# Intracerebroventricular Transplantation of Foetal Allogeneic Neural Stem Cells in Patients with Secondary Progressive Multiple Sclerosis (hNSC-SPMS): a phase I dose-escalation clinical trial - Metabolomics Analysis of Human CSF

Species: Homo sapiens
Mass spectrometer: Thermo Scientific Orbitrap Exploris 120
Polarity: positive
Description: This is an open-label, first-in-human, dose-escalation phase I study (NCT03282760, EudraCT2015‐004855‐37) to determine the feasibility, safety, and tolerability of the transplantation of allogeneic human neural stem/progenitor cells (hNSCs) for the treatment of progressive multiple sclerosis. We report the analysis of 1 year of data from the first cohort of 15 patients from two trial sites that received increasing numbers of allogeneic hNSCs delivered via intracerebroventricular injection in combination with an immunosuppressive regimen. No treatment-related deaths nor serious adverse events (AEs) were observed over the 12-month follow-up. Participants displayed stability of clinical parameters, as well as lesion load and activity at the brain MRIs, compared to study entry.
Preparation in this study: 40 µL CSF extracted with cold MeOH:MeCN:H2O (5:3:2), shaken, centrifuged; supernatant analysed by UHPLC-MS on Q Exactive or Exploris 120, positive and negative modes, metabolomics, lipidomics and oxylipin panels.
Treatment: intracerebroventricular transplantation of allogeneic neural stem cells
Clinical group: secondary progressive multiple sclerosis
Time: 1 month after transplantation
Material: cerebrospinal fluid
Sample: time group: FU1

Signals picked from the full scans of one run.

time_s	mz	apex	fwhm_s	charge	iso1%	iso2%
40	308.9546	6.8e5	1	-	-	-
40	422.8748	6.7e5	1	-	-	-
40	540.7892	6.5e5	1	-	-	-
40	332.7504	6.2e5	1	-	-	-
40	450.6649	6.1e5	1	-	-	-
40	156.0767	6.1e5	1	-	-	-
40	225.0345	5.8e5	2	-	-	-
40	378.7292	5.8e5	1	-	-	-
40	508.6234	5.6e5	1	-	-	-
40	250.9959	5.0e5	1	-	-	-
40	444.6736	5.0e5	1	-	-	-
40	274.7918	4.9e5	1	-	-	-
40	316.9863	4.6e5	2	-	-	-
40	484.8275	4.6e5	1	-	-	-
40	328.7563	4.5e5	1	-	-	-
40	480.8336	4.4e5	1	-	-	-
40	542.7863	4.3e5	1	-	-	-
40	566.5822	4.2e5	1	-	-	-
40	426.8689	4.0e5	1	-	-	-
40	212.8389	3.5e5	1	-	-	-
40	658.7054	3.3e5	2	-	-	-
40	538.7919	3.3e5	1	-	-	-
40	504.8717	3.0e5	1	-	-	-
40	368.9103	2.7e5	1	-	-	-
40	259.0278	2.3e5	2	-	-	-
40	602.7422	2.1e5	1	-	-	-
40	544.7833	1.9e5	1	-	-	-
40	502.8748	1.8e5	1	-	-	-
41	152.0318	8.5e5	1	-	-	-
41	380.9225	8.4e5	1	-	-	-
41	552.8017	8.2e5	1	-	-	-
41	612.7572	8.1e5	1	-	-	-
41	554.7986	7.7e5	1	-	-	-
41	498.8367	7.2e5	1	-	-	-
41	846.5887	6.6e5	1	-	-	-
41	145.0491	6.4e5	1	-	-	-
41	164.0294	5.9e5	1	-	-	-
41	614.7542	4.7e5	1	-	-	-
41	436.8841	4.5e5	1	-	-	-
41	185.0322	4.5e5	1	-	-	-
41	550.8044	3.7e5	1	-	-	-
41	556.7954	3.6e5	1	-	-	-
41	730.6717	3.2e5	1	-	-	-
41	176.1029	2.2e5	1	-	-	-
41	328.9987	2.1e5	1	-	-	-
41	148.0734	1.9e5	1	-	-	-
41	508.8198	1.7e5	1	-	-	-
41	602.9382	1.1e5	1	-	-	-
41	263.0737	6.8e5	3	-	-	-
41	152.0220	5.1e5	2	-	-	-
41	616.9478	4.2e5	1	-	-	-
41	115.0634	4.1e5	1	-	-	-
41	429.0623	3.0e5	1	-	-	-
41	614.9507	2.9e5	1	-	-	-
41	263.0082	2.6e5	1	-	-	-
41	103.0392	2.4e5	1	-	-	-
41	263.0268	1.8e5	1	-	-	-
41	85.0285	1.6e5	2	-	-	-
41	544.9799	1.2e5	1	-	-	-
41	359.0914	8.1e4	1	-	-	-
41	231.1451	8.3e5	1	-	-	-
41	144.0655	7.7e5	3	-	-	-
41	316.1115	7.7e5	2	-	-	-
41	499.0334	6.4e5	1	-	-	-
41	127.0391	4.9e5	68	-	-	-
41	501.0304	4.1e5	1	-	-	-
41	211.0188	3.7e5	1	-	-	-
41	87.0805	3.5e5	1	-	-	-
41	276.1190	3.1e5	1	-	-	-
41	133.0738	2.8e5	1	-	-	-
41	102.0552	2.6e5	7	-	-	-
41	129.0660	2.4e5	1	-	-	-
41	117.0548	2.2e5	2	-	-	-
41	163.0600	1.6e5	1	-	-	-
41	99.0442	1.5e5	1	-	-	-
41	135.0652	1.3e5	1	-	-	-
41	391.0911	1.1e5	2	-	-	-
41	149.0448	9.3e4	1	-	-	-
41	595.1559	5.9e4	66	-	-	-
42	332.0952	7.8e5	1	-	-	-
42	310.1133	6.6e5	1	-	-	-
42	263.1462	4.0e5	1	-	-	-
42	354.0772	3.6e5	1	-	-	-
42	245.1356	2.9e5	1	-	-	-
42	233.0631	2.8e5	2	-	-	-
42	87.0442	2.7e5	1	-	-	-
42	146.1176	2.5e5	1	-	-	-
42	170.0326	2.5e5	1	-	-	-
42	292.1026	2.2e5	2	-	-	-
42	335.0949	2.0e5	1	-	-	-
42	277.0894	9.6e4	2	-	-	-
42	187.0576	4.8e5	1	-	-	-
42	116.0707	3.6e5	2	-	-	-
42	131.1180	3.5e5	1	-	-	-
42	266.0747	2.3e5	1	-	-	-
42	235.0788	1.7e5	1	-	-	-
42	129.0546	1.7e5	2	-	-	-
42	186.0760	1.1e5	2	-	-	-
42	579.1715	8.3e4	2	-	-	-
42	406.1320	6.4e4	1	-	-	-
